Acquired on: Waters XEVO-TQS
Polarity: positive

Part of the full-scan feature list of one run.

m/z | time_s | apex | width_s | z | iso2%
516.106 | 215 | 6.5e6 | 35 | - | -
518.346 | 215 | 6.0e6 | 44 | - | -
754.730 | 215 | 6.0e6 | 22 | - | -
562.386 | 218 | 7.8e6 | 92 | - | -
606.360 | 218 | 7.4e6 | 38 | - | -
474.306 | 218 | 6.8e6 | 22 | - | -
710.950 | 221 | 8.6e6 | 246 | - | -
564.242 | 225 | 8.0e6 | 249 | - | -
164.722 | 225 | 7.7e6 | 35 | - | -
123.875 | 225 | 7.4e6 | 28 | - | -
520.075 | 225 | 6.8e6 | 70 | - | -
123.747 | 225 | 6.3e6 | 28 | - | -
164.914 | 228 | 8.8e6 | 60 | - | -
165.170 | 228 | 7.5e6 | 73 | - | -
584.533 | 228 | 7.3e6 | 70 | - | -
534.733 | 228 | 7.2e6 | 82 | - | -
540.046 | 228 | 6.6e6 | 44 | - | -
652.254 | 228 | 6.0e6 | 32 | - | -
459.903 | 228 | 5.8e6 | 25 | - | -
628.251 | 228 | 5.6e6 | 41 | - | -
165.106 | 231 | 8.5e6 | 66 | - | -
165.042 | 231 | 8.1e6 | 51 | - | -
124.067 | 231 | 7.9e6 | 66 | - | -
164.658 | 231 | 7.7e6 | 16 | - | -
165.298 | 231 | 6.9e6 | 44 | - | -
123.811 | 231 | 6.8e6 | 32 | - | -
489.669 | 234 | 9.1e6 | 312 | - | -
164.850 | 234 | 7.8e6 | 70 | - | -
540.174 | 234 | 7.1e6 | 41 | - | -
606.424 | 234 | 6.7e6 | 25 | - | -
362.730 | 234 | 6.3e6 | 44 | - | -
194.940 | 234 | 6.1e6 | 44 | - | -
563.922 | 234 | 6.0e6 | 41 | - | -
124.195 | 237 | 9.5e6 | 60 | - | -
164.978 | 237 | 8.5e6 | 66 | - | -
164.786 | 237 | 7.7e6 | 57 | - | -
753.706 | 237 | 7.5e6 | 243 | - | -
124.131 | 237 | 7.4e6 | 66 | - | -
564.114 | 237 | 7.4e6 | 230 | - | -
579.156 | 237 | 6.9e6 | 54 | - | -
540.558 | 237 | 6.5e6 | 47 | - | -
326.113 | 237 | 6.4e6 | 28 | - | -
518.154 | 237 | 6.2e6 | 22 | - | -
665.632 | 237 | 5.9e6 | 19 | - | -
578.772 | 240 | 8.6e6 | 89 | - | -
752.362 | 240 | 8.1e6 | 265 | - | -
623.194 | 240 | 8.1e6 | 32 | - | -
165.234 | 240 | 7.9e6 | 63 | - | -
388.400 | 240 | 7.9e6 | 57 | - | -
623.131 | 240 | 7.8e6 | 35 | - | -
562.513 | 240 | 7.1e6 | 73 | - | -
564.178 | 244 | 7.3e6 | 262 | - | -
652.126 | 244 | 6.9e6 | 249 | - | -
518.538 | 244 | 6.3e6 | 28 | - | -
608.280 | 247 | 7.6e6 | 255 | - | -
579.284 | 247 | 6.6e6 | 60 | - | -
358.249 | 247 | 5.9e6 | 28 | - | -
608.024 | 250 | 7.7e6 | 224 | - | -
195.132 | 250 | 7.6e6 | 28 | - | -
667.232 | 250 | 7.1e6 | 44 | - | -
622.810 | 250 | 6.6e6 | 236 | - | -
628.315 | 250 | 5.7e6 | 19 | - | -
666.656 | 253 | 9.2e6 | 353 | - | -
608.088 | 253 | 8.6e6 | 230 | - | -
562.321 | 253 | 7.6e6 | 246 | - | -
563.986 | 253 | 7.2e6 | 239 | - | -
651.998 | 253 | 7.0e6 | 262 | - | -
628.507 | 253 | 6.1e6 | 35 | - | -
474.434 | 256 | 7.8e6 | 85 | - | -
578.836 | 256 | 6.9e6 | 249 | - | -
535.117 | 256 | 6.9e6 | 41 | - | -
798.831 | 256 | 6.5e6 | 22 | - | -
534.989 | 256 | 6.4e6 | 28 | - | -
797.807 | 259 | 8.4e6 | 296 | - | -
652.062 | 259 | 7.5e6 | 249 | - | -
797.743 | 259 | 6.9e6 | 63 | - | -
164.658 | 259 | 5.7e6 | 25 | - | -
752.426 | 263 | 7.4e6 | 141 | - | -
754.795 | 263 | 7.1e6 | 28 | - | -
474.306 | 263 | 7.1e6 | 51 | - | -
564.434 | 263 | 6.8e6 | 65 | - | -
608.408 | 263 | 6.3e6 | 35 | - | -
562.193 | 266 | 6.1e6 | 41 | - | -
608.472 | 266 | 5.3e6 | 13 | - | -
606.232 | 269 | 7.6e6 | 51 | - | -
606.168 | 269 | 7.6e6 | 19 | - | -
606.552 | 269 | 7.3e6 | 25 | - | -
608.216 | 269 | 7.1e6 | 198 | - | -
607.960 | 269 | 7.1e6 | 233 | - | -
606.360 | 269 | 6.6e6 | 22 | - | -
651.934 | 269 | 5.9e6 | 35 | - | -
540.430 | 272 | 8.0e6 | 82 | - | -
402.611 | 272 | 6.7e6 | 25 | - | -
623.259 | 272 | 6.3e6 | 230 | - | -
534.925 | 275 | 8.5e6 | 32 | - | -
578.900 | 275 | 7.3e6 | 227 | - | -
563.922 | 275 | 6.9e6 | 195 | - | -
487.813 | 275 | 5.8e6 | 47 | - | -
490.693 | 275 | 5.3e6 | 41 | - | -
607.896 | 278 | 8.1e6 | 41 | - | -
665.632 | 278 | 6.8e6 | 41 | - | -
564.306 | 278 | 6.6e6 | 252 | - | -
563.858 | 278 | 6.6e6 | 84 | - | -
485.764 | 278 | 6.4e6 | 25 | - | -
562.129 | 278 | 6.1e6 | 25 | - | -
401.715 | 282 | 6.6e6 | 236 | - | -
535.181 | 282 | 6.1e6 | 22 | - | -
667.168 | 282 | 5.6e6 | 41 | - | -
622.938 | 285 | 6.7e6 | 91 | - | -
534.797 | 285 | 6.5e6 | 44 | - | -
666.784 | 288 | 7.3e6 | 265 | - | -
667.104 | 288 | 7.1e6 | 224 | - | -
562.257 | 288 | 6.6e6 | 164 | - | -
584.149 | 288 | 6.4e6 | 25 | - | -
711.398 | 288 | 5.8e6 | 50 | - | -
326.369 | 288 | 5.7e6 | 38 | - | -
534.861 | 288 | 5.6e6 | 22 | - | -
711.334 | 291 | 6.7e6 | 91 | - | -
797.871 | 294 | 8.9e6 | 363 | - | -
623.194 | 294 | 7.1e6 | 195 | - | -
754.666 | 294 | 7.0e6 | 249 | - | -
519.882 | 294 | 6.4e6 | 56 | - | -
652.190 | 294 | 6.1e6 | 179 | - | -
667.360 | 294 | 6.1e6 | 51 | - | -
799.151 | 294 | 5.5e6 | 22 | - | -
621.658 | 297 | 8.9e6 | 271 | - | -
652.318 | 297 | 7.5e6 | 97 | - | -
578.964 | 297 | 7.3e6 | 249 | - | -
490.757 | 297 | 6.8e6 | 28 | - | -
666.976 | 297 | 6.4e6 | 186 | - | -
519.818 | 297 | 5.5e6 | 40 | - | -
608.344 | 301 | 7.0e6 | 233 | - | -
608.408 | 301 | 6.6e6 | 43 | - | -
666.848 | 301 | 6.1e6 | 220 | - | -
652.382 | 301 | 5.8e6 | 28 | - | -
696.228 | 301 | 5.7e6 | 13 | - | -
696.036 | 301 | 5.2e6 | 65 | - | -
584.085 | 304 | 7.7e6 | 54 | - | -
564.370 | 304 | 7.6e6 | 208 | - | -
579.156 | 304 | 7.2e6 | 176 | - | -
579.092 | 304 | 7.0e6 | 236 | - | -
798.767 | 304 | 6.5e6 | 103 | - | -
563.794 | 304 | 6.1e6 | 34 | - | -
799.343 | 304 | 5.2e6 | 50 | - | -
666.912 | 307 | 7.5e6 | 53 | - | -
754.795 | 307 | 5.9e6 | 75 | - | -
652.446 | 307 | 5.7e6 | 31 | - | -
623.387 | 307 | 5.5e6 | 19 | - | -
622.875 | 310 | 7.0e6 | 214 | - | -
667.232 | 310 | 6.7e6 | 46 | - | -
667.296 | 310 | 6.4e6 | 53 | - | -
584.533 | 310 | 6.2e6 | 50 | - | -
540.558 | 310 | 6.0e6 | 119 | - | -
562.193 | 313 | 7.4e6 | 50 | - | -
564.050 | 313 | 7.4e6 | 186 | - | -
628.315 | 313 | 7.1e6 | 37 | - | -
667.040 | 313 | 6.6e6 | 122 | - | -
579.348 | 313 | 5.9e6 | 97 | - | -
696.292 | 313 | 5.9e6 | 31 | - | -
540.494 | 313 | 5.5e6 | 28 | - | -
606.488 | 313 | 5.4e6 | 56 | - | -
754.922 | 313 | 4.9e6 | 21 | - | -
445.693 | 316 | 8.5e6 | 265 | - | -
666.720 | 316 | 7.7e6 | 208 | - | -
651.934 | 316 | 7.7e6 | 31 | - | -
540.430 | 316 | 7.4e6 | 126 | - | -
623.002 | 316 | 7.3e6 | 201 | - | -
577.620 | 316 | 7.1e6 | 195 | - | -
534.733 | 316 | 6.4e6 | 186 | - | -
562.386 | 316 | 6.2e6 | 167 | - | -
535.053 | 316 | 6.2e6 | 59 | - | -
457.727 | 316 | 5.9e6 | 59 | - | -
797.743 | 322 | 6.5e6 | 214 | - | -
487.749 | 322 | 6.1e6 | 24 | - | -
540.366 | 322 | 5.9e6 | 113 | - | -
446.589 | 322 | 5.7e6 | 24 | - | -
518.474 | 325 | 6.9e6 | 28 | - | -
606.232 | 325 | 6.9e6 | 53 | - | -
623.067 | 325 | 6.4e6 | 243 | - | -
474.370 | 325 | 5.9e6 | 43 | - | -
534.669 | 328 | 8.2e6 | 287 | - | -
535.181 | 328 | 7.1e6 | 34 | - | -
520.075 | 328 | 6.3e6 | 142 | - | -
628.443 | 328 | 5.9e6 | 84 | - | -
579.412 | 328 | 5.1e6 | 28 | - | -
584.341 | 331 | 8.8e6 | 56 | - | -
535.117 | 331 | 6.4e6 | 170 | - | -
628.251 | 331 | 6.1e6 | 53 | - | -
584.597 | 331 | 6.0e6 | 35 | - | -
534.797 | 331 | 5.8e6 | 179 | - | -
696.100 | 331 | 5.5e6 | 84 | - | -
606.360 | 334 | 6.4e6 | 81 | - | -
623.323 | 334 | 6.1e6 | 230 | - | -
358.185 | 338 | 6.4e6 | 38 | - | -
520.267 | 338 | 6.4e6 | 183 | - | -
623.131 | 338 | 6.3e6 | 217 | - | -
357.929 | 338 | 5.9e6 | 38 | - | -
651.806 | 338 | 5.6e6 | 47 | - | -
149.612 | 338 | 5.6e6 | 13 | - | -
496.262 | 338 | 5.3e6 | 32 | - | -
